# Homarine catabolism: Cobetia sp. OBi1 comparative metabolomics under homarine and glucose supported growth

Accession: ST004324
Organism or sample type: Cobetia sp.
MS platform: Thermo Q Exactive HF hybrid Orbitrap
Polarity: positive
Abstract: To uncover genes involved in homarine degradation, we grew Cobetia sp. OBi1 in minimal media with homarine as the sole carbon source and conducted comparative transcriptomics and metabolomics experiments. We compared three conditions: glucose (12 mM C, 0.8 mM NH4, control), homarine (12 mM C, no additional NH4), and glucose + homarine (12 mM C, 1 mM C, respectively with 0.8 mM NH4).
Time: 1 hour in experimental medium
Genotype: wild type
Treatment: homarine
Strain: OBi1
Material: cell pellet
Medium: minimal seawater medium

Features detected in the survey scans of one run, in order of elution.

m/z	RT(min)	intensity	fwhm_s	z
126.055	17.51	7.3e3	18	-
202.997	17.53	8.1e3	13	-
278.862	17.53	8.0e3	13	-
188.128	17.53	7.2e3	24	-
224.946	17.54	9.2e3	44	-
170.027	17.54	9.1e3	58	-
176.962	17.54	7.8e3	60	-
323.057	17.54	7.0e3	8	-
178.058	17.58	6.9e3	55	-
279.915	17.60	1.8e4	16	-
262.888	17.61	6.5e4	13	-
274.959	17.61	2.8e4	12	-
306.852	17.61	1.5e4	13	-
325.897	17.61	9.5e3	14	-
284.197	17.61	7.5e3	65	-
96.064	17.61	6.9e3	30	-
284.870	17.63	4.2e4	13	-
340.083	17.63	8.5e3	11	-
116.127	17.63	8.5e3	51	-
422.869	17.63	7.8e3	20	-
226.904	17.67	7.0e3	11	-
179.064	17.68	8.5e3	33	-
242.999	17.72	7.0e3	27	-
219.989	17.74	7.4e3	17	-
129.957	17.74	7.1e3	11	-
152.128	17.76	7.9e3	31	-
273.254	17.76	6.9e3	39	-
402.884	17.83	7.9e3	13	-
139.988	17.84	5.2e4	248	-
80.948	17.84	1.0e4	66	-
153.074	17.84	7.2e3	51	-
261.121	17.86	8.0e3	29	-
343.295	17.88	7.4e3	31	-
147.977	17.88	7.0e3	46	-
234.134	17.88	6.9e3	7	-
61.061	17.90	7.8e3	42	-
274.936	17.90	7.7e3	41	-
187.126	17.92	6.9e3	9	-
143.082	17.95	3.0e4	12	-
161.092	17.97	2.4e4	5	-
196.108	17.97	2.2e4	4	-
162.076	17.97	1.6e4	17	-
62.049	17.97	7.1e3	6	-
156.138	17.97	7.0e3	16	-
198.944	17.99	8.0e3	26	-
212.212	17.99	7.0e3	81	-
139.050	18.00	8.0e3	49	-
209.154	18.00	7.5e3	9	-
95.044	18.02	9.2e3	13	-
148.112	18.02	7.4e3	7	-
60.067	18.04	7.5e3	65	-
207.018	18.07	5.9e4	248	-
208.934	18.07	4.4e4	177	-
181.014	18.07	3.7e4	220	-
214.984	18.07	2.7e4	199	-
169.095	18.07	2.4e4	28	-
193.002	18.09	7.4e4	236	-
200.968	18.09	3.4e4	184	-
209.013	18.09	2.4e4	213	-
141.983	18.09	2.3e4	140	-
202.964	18.09	1.3e4	172	-
196.013	18.09	1.1e4	131	-
251.135	18.09	8.3e3	13	-
84.081	18.11	6.7e4	40	-
191.077	18.11	4.4e4	23	-
210.930	18.11	1.9e4	124	-
290.975	18.13	1.2e4	87	-
179.990	18.13	7.2e3	21	-
193.134	18.13	7.0e3	27	-
148.116	18.14	2.2e4	24	-
231.069	18.14	1.6e4	22	-
209.075	18.14	1.4e4	23	-
131.090	18.14	1.1e4	33	-
152.949	18.14	7.0e3	25	-
402.884	18.14	7.0e3	12	-
222.950	18.16	1.4e4	108	-
210.029	18.16	1.0e4	223	-
249.067	18.20	7.6e3	29	-
194.997	18.21	2.8e4	227	-
181.997	18.21	2.7e4	207	-
169.002	18.21	1.1e4	109	-
183.010	18.27	1.6e4	184	-
232.912	18.27	1.0e4	109	-
268.993	18.27	8.2e3	66	-
422.869	18.27	6.8e3	28	-
186.952	18.28	6.9e4	197	-
180.982	18.28	3.3e4	198	-
164.971	18.28	3.1e4	158	-
249.961	18.28	1.1e4	82	-
158.118	18.28	8.2e3	9	-
165.030	18.28	8.1e3	44	-
188.948	18.30	3.2e4	124	-
183.993	18.30	1.2e4	96	-
198.008	18.30	8.1e3	107	-
536.165	18.30	7.6e3	46	-
116.127	18.30	7.2e3	7	-
166.966	18.32	1.4e4	84	-
224.946	18.32	8.9e3	70	-
402.884	18.32	8.1e3	27	-
219.989	18.32	8.1e3	32	-
